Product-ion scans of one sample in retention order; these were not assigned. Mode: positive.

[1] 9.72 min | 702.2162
147.068;7
149.044;10
167.058;16
223.065;52
224.071;11
225.044;18
266.999;13
268.995;6
281.052;18
282.054;7
285.011;30
287.006;6
297.083;8
299.063;27
300.069;12
341.022;24
342.016;12
355.069;100
356.075;31
357.067;26
359.029;32
360.029;19
371.106;15
372.101;8
373.093;11
429.087;18
430.089;9
445.119;8

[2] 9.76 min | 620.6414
269.936;5
289.944;8
331.953;8
351.962;6
353.957;5
373.967;4
393.972;21
395.965;5
413.979;11
415.975;14
455.988;20
475.995;19
477.991;36
540.006;100
541.010;12
558.016;34
559.023;4

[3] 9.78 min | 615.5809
284.811;4
615.584;100

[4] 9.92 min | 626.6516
190.904;13
351.956;4
391.979;4
393.977;7
394.976;7
413.981;4
416.977;5
456.995;7
458.997;5
476.996;6
477.995;9
478.994;7
541.013;12
542.016;13
559.014;8
622.025;5
623.034;100
624.034;94
624.651;6
625.041;19

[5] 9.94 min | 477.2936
91.054;7
147.115;6
177.011;6
253.042;100
254.048;19
271.055;7
309.105;59
310.109;9
327.117;9
365.168;31
366.168;8
383.178;5
461.258;5

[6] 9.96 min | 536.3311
147.116;4
253.044;52
254.044;8
281.296;10
282.280;100
283.284;14
299.306;19
300.311;5
309.106;79
310.109;16
327.117;5
363.785;4
365.167;87
366.172;26
383.179;7
421.232;17
499.276;20

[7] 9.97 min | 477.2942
121.013;7
137.009;5
147.116;14
153.001;6
171.012;5
251.050;6
253.043;100
254.047;17
271.048;5
307.107;6
309.107;57
310.106;21
327.115;6
365.166;29
366.171;5

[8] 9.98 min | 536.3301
147.118;5
253.043;27
254.047;4
281.295;21
282.281;100
283.285;20
299.307;23
300.315;4
309.106;25
310.107;6
318.786;6
336.813;5
365.168;42
366.172;12
408.784;6
421.225;8
499.275;9

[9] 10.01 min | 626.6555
190.902;6
414.981;4
541.010;10
542.009;7
560.017;6
622.030;5
623.032;100
624.035;69
625.043;7

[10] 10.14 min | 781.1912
73.047;3
223.061;3
224.065;2
225.045;5
267.000;4
281.051;5
282.046;2
283.049;3
285.016;4
287.008;3
299.062;8
300.067;2
301.061;3
341.017;6
342.019;2
355.073;9
356.070;11
357.067;9
358.072;3
359.030;3
359.069;3
360.030;2
361.028;5
371.101;4
372.104;4
373.095;6
375.098;3
781.189;100

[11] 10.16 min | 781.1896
223.063;7
224.066;3
225.056;4
266.999;2
281.053;3
283.052;3
285.012;7
286.009;5
287.006;5
299.063;9
300.063;5
301.063;3
343.014;4
355.070;17
356.070;10
357.065;17
358.072;4
359.028;4
359.062;3
360.033;4
361.026;4
371.098;4
372.101;3
373.098;4
429.084;3
431.085;5
432.084;2
781.189;100

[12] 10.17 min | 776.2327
73.047;7
149.046;15
167.055;15
223.063;41
224.063;9
225.045;13
266.998;11
281.051;20
285.012;27
297.083;13
299.063;45
300.064;12
301.053;7
341.017;19
355.070;100
356.070;47
357.069;28
358.067;6
359.028;43
360.029;10
361.026;11
371.102;42
372.102;16
373.094;10
429.087;34
430.087;10
431.086;9
445.119;10

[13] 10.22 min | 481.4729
198.186;14
225.233;10
226.217;95
227.220;25
243.242;12
253.043;5
254.250;4
281.295;17
282.281;100
283.280;17
299.305;9
310.314;10

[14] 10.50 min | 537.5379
281.294;14
282.280;100
283.282;25
299.307;20
300.309;5
318.791;6
363.787;7
365.167;4
381.797;6
408.788;10
453.788;4

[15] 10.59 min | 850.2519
149.046;9
223.065;24
224.063;6
225.044;8
266.999;6
281.051;18
282.052;7
285.009;15
297.085;10
299.061;29
300.062;11
301.061;6
341.020;14
355.070;100
356.071;31
357.070;21
359.028;25
360.031;10
361.024;5
371.102;39
372.101;16
373.099;11
415.036;6
429.088;23
430.091;9
431.085;6
445.120;12
446.115;6

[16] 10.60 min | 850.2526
149.045;8
167.055;6
223.064;31
224.064;6
225.043;7
266.999;7
281.053;14
285.011;15
286.012;6
297.084;6
299.062;30
300.060;9
341.018;15
355.070;100
356.071;37
357.068;22
358.071;4
359.029;28
360.032;11
361.027;5
371.102;43
372.101;13
373.092;8
429.089;24
430.093;10
431.089;6
445.120;10
446.118;6

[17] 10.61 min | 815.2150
147.068;10
149.046;29
167.055;7
207.034;6
221.087;17
225.043;15
239.095;41
241.095;5
266.999;13
281.050;22
282.049;9
285.010;12
299.064;35
300.062;15
341.016;6
342.023;8
343.009;5
355.070;100
356.072;35
357.069;15
358.070;6
359.028;17
360.028;6
400.987;8
415.035;16
417.031;5
418.995;6
503.101;5

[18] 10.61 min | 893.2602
149.044;11
167.056;7
223.062;19
224.061;7
225.042;11
239.094;11
281.054;15
285.012;13
297.089;8
299.067;14
301.063;6
341.016;14
355.070;100
356.072;48
357.068;25
359.029;30
360.032;7
361.028;6
371.103;18
372.105;15
373.097;7
415.029;8
417.033;6
429.088;28
430.084;9
431.087;7
445.124;11
503.112;7

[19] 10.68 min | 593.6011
178.999;5
194.998;6
229.002;4
299.061;9
309.328;13
310.310;100
311.314;28
312.318;10
327.341;24
328.348;4
433.303;14
434.307;4
591.403;4
593.593;7

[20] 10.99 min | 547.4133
115.963;29
192.979;29
193.017;49
305.137;100
494.001;50
545.404;35

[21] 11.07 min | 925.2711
223.065;17
225.044;7
239.099;4
281.052;13
285.011;17
297.081;10
299.062;22
341.017;18
355.070;100
356.072;35
357.067;21
359.029;21
360.029;7
361.027;7
371.101;45
372.101;16
373.100;11
415.039;6
429.088;34
430.091;18
431.084;11
432.089;4
445.118;12
446.120;7
447.117;5
922.011;62
923.014;16

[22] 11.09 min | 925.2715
149.045;7
223.064;16
225.046;5
239.095;5
267.001;8
281.051;10
285.011;11
297.081;7
299.062;20
300.058;5
341.019;12
355.070;100
356.072;28
357.069;14
358.071;6
359.029;25
360.028;9
361.027;7
371.100;36
372.103;13
373.095;7
429.088;31
430.090;13
431.089;8
445.120;10
446.123;5
922.013;65
923.012;15

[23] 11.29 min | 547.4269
115.966;60
117.961;75
298.349;64
494.000;67
545.386;37
545.494;100

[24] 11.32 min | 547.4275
117.960;67
228.999;54
231.002;49
265.143;53
282.281;62
298.344;51
305.184;46
545.500;100

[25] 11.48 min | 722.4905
439.204;11
495.266;52
496.272;17
497.277;4
551.329;63
552.334;22
553.340;5
607.392;59
608.396;22
663.455;31
664.454;18
685.436;100
686.439;28

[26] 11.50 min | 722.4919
439.206;14
440.211;5
495.269;45
496.271;17
497.273;5
551.329;57
552.335;17
607.390;47
608.393;18
663.456;27
664.465;11
685.438;100
686.440;26

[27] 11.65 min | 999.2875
73.047;7
223.064;22
225.041;7
239.095;9
266.997;6
281.051;18
285.010;16
297.085;18
299.063;37
300.067;8
341.017;18
342.023;11
343.025;9
355.071;100
356.071;38
357.069;27
359.029;27
360.029;13
361.026;7
371.102;60
372.107;20
373.092;22
429.086;59
430.089;25
431.090;17
445.119;29
446.118;7
503.112;9

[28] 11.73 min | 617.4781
117.963;5
186.965;5
288.933;5
329.964;5
331.953;10
353.952;8
393.969;20
395.964;11
413.980;12
415.969;13
455.988;12
457.975;7
475.993;22
477.990;31
540.007;83
541.003;4
558.015;25
559.517;100
560.518;42
561.518;5
615.582;27

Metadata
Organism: Acinonyx jubatus
Mass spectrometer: maXis
Sample: health: unhealthy; material: feces; time: Day 10; method: C18 positive ESI maXis
Title: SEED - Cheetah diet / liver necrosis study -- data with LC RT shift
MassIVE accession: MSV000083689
